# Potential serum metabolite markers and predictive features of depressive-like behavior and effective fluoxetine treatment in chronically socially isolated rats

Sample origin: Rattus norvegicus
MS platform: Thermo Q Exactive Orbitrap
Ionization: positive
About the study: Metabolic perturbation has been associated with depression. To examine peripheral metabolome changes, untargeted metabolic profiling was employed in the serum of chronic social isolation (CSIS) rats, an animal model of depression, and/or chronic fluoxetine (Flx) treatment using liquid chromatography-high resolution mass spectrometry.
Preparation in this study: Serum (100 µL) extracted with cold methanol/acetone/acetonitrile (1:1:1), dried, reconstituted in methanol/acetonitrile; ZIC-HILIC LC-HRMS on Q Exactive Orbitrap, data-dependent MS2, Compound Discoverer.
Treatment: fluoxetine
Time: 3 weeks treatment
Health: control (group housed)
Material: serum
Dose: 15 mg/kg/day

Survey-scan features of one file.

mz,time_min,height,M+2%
542.3204,12.15,8.5e4,-
546.3515,12.15,8.2e4,-
124.0886,12.15,7.0e4,-
136.0479,12.15,6.3e4,-
167.0892,12.15,5.0e4,-
120.0653,12.20,1.7e6,-
87.0551,12.20,1.7e6,-
116.0340,12.20,1.1e6,-
132.0765,12.20,8.8e5,-
277.0375,12.20,5.5e5,-
74.0236,12.20,5.4e5,-
234.0818,12.20,3.7e5,-
203.1021,12.20,3.2e5,-
134.0575,12.20,2.8e5,-
189.0866,12.20,1.9e5,-
176.1026,12.20,1.8e5,-
520.3388,12.20,1.4e5,-
156.0765,12.20,1.4e5,-
157.0604,12.20,1.2e5,-
544.3382,12.20,9.6e4,-
157.0969,12.20,8.4e4,-
251.0995,12.20,7.5e4,-
228.0061,12.20,5.9e4,-
265.1110,12.20,5.4e4,-
130.0649,12.20,4.6e4,-
118.0903,12.20,4.5e4,-
808.5786,12.20,4.2e4,-
188.0702,12.20,2.9e4,-
81.0335,12.20,2.2e4,-
150.0758,12.26,1.2e6,-
107.0467,12.26,2.8e5,-
92.0462,12.26,1.5e5,-
212.0958,12.26,1.4e5,-
144.0652,12.26,1.2e5,-
110.0598,12.26,1.0e5,-
200.9953,12.26,9.5e4,-
126.0547,12.26,7.7e4,-
336.1909,12.26,7.2e4,-
106.0396,12.26,6.6e4,-
134.0808,12.26,6.0e4,-
75.0552,12.26,4.0e4,-
126.0911,12.26,3.2e4,-
332.0942,12.26,3.1e4,-
139.0550,12.31,7.1e5,-
249.1075,12.31,6.6e5,-
896.4836,12.31,6.1e5,-
111.0915,12.31,9.8e4,-
140.0704,12.31,7.6e4,-
144.1016,12.36,7.8e5,-
178.0083,12.36,3.0e5,-
119.0894,12.36,2.9e5,-
234.0967,12.36,1.6e5,-
138.0546,12.36,1.3e5,-
252.1072,12.36,1.2e5,-
199.9903,12.36,1.1e5,-
183.0188,12.36,1.0e5,-
133.0315,12.36,4.8e4,-
139.0500,12.36,2.5e4,-
74.0599,12.42,1.0e6,-
88.0755,12.42,6.8e5,-
141.1132,12.42,5.2e5,-
60.0558,12.42,5.0e5,-
166.0860,12.42,3.7e5,-
158.1173,12.42,3.4e5,-
135.0026,12.42,1.7e5,-
310.1125,12.42,1.3e5,-
331.1103,12.42,1.2e5,-
124.0886,12.42,1.1e5,-
76.0756,12.42,7.4e4,-
209.9456,12.42,6.4e4,-
238.1113,12.42,6.3e4,-
201.1229,12.42,4.8e4,-
155.0806,12.42,4.4e4,-
783.5687,12.42,3.2e4,-
146.1173,12.42,3.1e4,-
192.1016,12.42,3.0e4,-
90.9765,12.47,7.6e5,-
164.0915,12.47,4.0e5,-
238.1087,12.47,5.5e4,-
270.9769,12.47,3.9e4,-
353.0919,12.47,3.2e4,-
199.1074,12.47,2.9e4,-
309.1284,12.53,6.3e5,-
291.1178,12.53,6.7e4,-
126.0660,12.53,5.5e4,-
273.1073,12.53,3.2e4,-
402.1253,12.59,7.1e5,-
212.1000,12.59,3.2e5,-
302.2065,12.59,2.4e5,-
406.1323,12.59,1.4e5,-
66.0339,12.59,1.3e5,-
860.4698,12.59,1.2e5,-
156.0418,12.59,5.5e4,-
143.0812,12.59,5.4e4,-
283.1213,12.59,5.0e4,-
100.0391,12.59,4.5e4,-
122.0711,12.59,2.9e4,-
205.0965,12.59,2.7e4,-
104.1068,12.64,1.7e6,-
129.1020,12.64,8.1e5,-
227.0633,12.64,4.9e5,-
188.0550,12.64,4.6e5,-
113.1071,12.64,3.5e5,-
249.0451,12.64,2.8e5,-
124.0886,12.64,1.2e5,-
118.0902,12.64,2.5e4,-
142.0496,12.70,2.4e5,-
177.0866,12.70,1.2e5,-
68.0495,12.70,4.1e4,-
96.0572,12.70,3.1e4,-
180.0653,12.70,2.6e4,-
373.1794,12.75,1.2e6,-
214.0582,12.75,1.1e6,-
220.0663,12.75,1.1e6,-
177.1000,12.75,8.7e5,-
115.0863,12.75,8.2e5,-
114.0547,12.75,7.5e5,-
130.0860,12.75,5.1e5,-
72.0807,12.75,4.9e5,-
141.0655,12.75,4.7e5,-
160.0732,12.75,4.4e5,-
133.0968,12.75,4.1e5,-
125.0150,12.75,3.9e5,-
496.3386,12.75,2.5e5,-
271.0479,12.75,2.4e5,-
181.0581,12.75,2.2e5,-
153.0632,12.75,1.9e5,-
133.1050,12.75,1.7e5,-
79.9896,12.75,1.3e5,-
120.0554,12.75,1.3e5,-
130.0972,12.75,1.3e5,-
222.1135,12.75,1.2e5,-
124.0998,12.75,1.1e5,-
71.0684,12.75,8.9e4,-
759.5702,12.75,8.0e4,-
103.0864,12.75,6.4e4,-
328.3200,12.75,6.0e4,-
288.1907,12.75,6.0e4,-
284.3303,12.75,5.9e4,-
380.2548,12.75,5.8e4,-
82.0416,12.75,5.6e4,-
209.1377,12.75,4.9e4,-
165.0098,12.75,4.8e4,-
121.0839,12.75,4.2e4,-
368.4240,12.75,4.1e4,-
254.0934,12.75,4.1e4,-
105.0738,12.75,2.8e4,-
116.0742,12.75,2.6e4,-
147.9834,12.75,2.6e4,-
116.0661,12.75,2.5e4,-
208.0388,12.75,2.3e4,-
91.0518,12.75,2.2e4,-
74.0963,12.81,1.5e6,-
90.0912,12.81,5.8e5,-
83.0577,12.81,5.3e5,-
122.0809,12.81,2.2e5,-
286.1389,12.81,2.1e5,-
102.1275,12.81,1.5e5,-
240.1056,12.81,9.7e4,-
651.2435,12.81,8.9e4,-
83.0702,12.81,8.7e4,-
292.1018,12.81,5.9e4,-
99.0551,12.81,5.8e4,-
522.3542,12.81,4.8e4,-
129.1044,12.81,3.7e4,-
261.1075,12.81,3.5e4,-
204.1226,12.81,3.0e4,-
806.5647,12.81,2.9e4,-
178.0858,12.81,2.8e4,-
149.0708,12.81,2.7e4,-
256.1748,12.81,2.5e4,-
180.1128,12.81,2.5e4,-
71.0127,12.81,2.1e4,-
60.0558,12.86,5.5e5,-
141.1132,12.86,5.2e5,-
401.1730,12.86,3.5e5,-
288.0739,12.86,2.5e5,-
270.0635,12.86,1.8e5,-
191.0658,12.86,1.5e5,-
252.1069,12.86,8.5e4,-
288.0534,12.86,5.1e4,-
310.0557,12.86,4.5e4,-
87.0997,12.86,3.8e4,-
295.1128,12.86,3.3e4,-
230.1133,12.86,3.2e4,-
118.1224,12.86,2.8e4,-
165.1019,12.86,2.5e4,-
121.0646,12.86,2.2e4,-
120.0654,12.92,9.6e5,-
834.8877,12.92,4.0e5,-
89.0686,12.92,1.7e5,-
274.0913,12.92,7.4e4,-
454.1542,12.92,6.8e4,-
656.1987,12.92,5.8e4,-
845.8770,12.92,2.8e4,-
381.2590,12.92,2.1e4,-
270.0998,12.97,4.6e5,-
266.1591,12.97,3.0e5,-
268.1019,12.97,7.6e4,-
634.2167,12.97,5.9e4,-
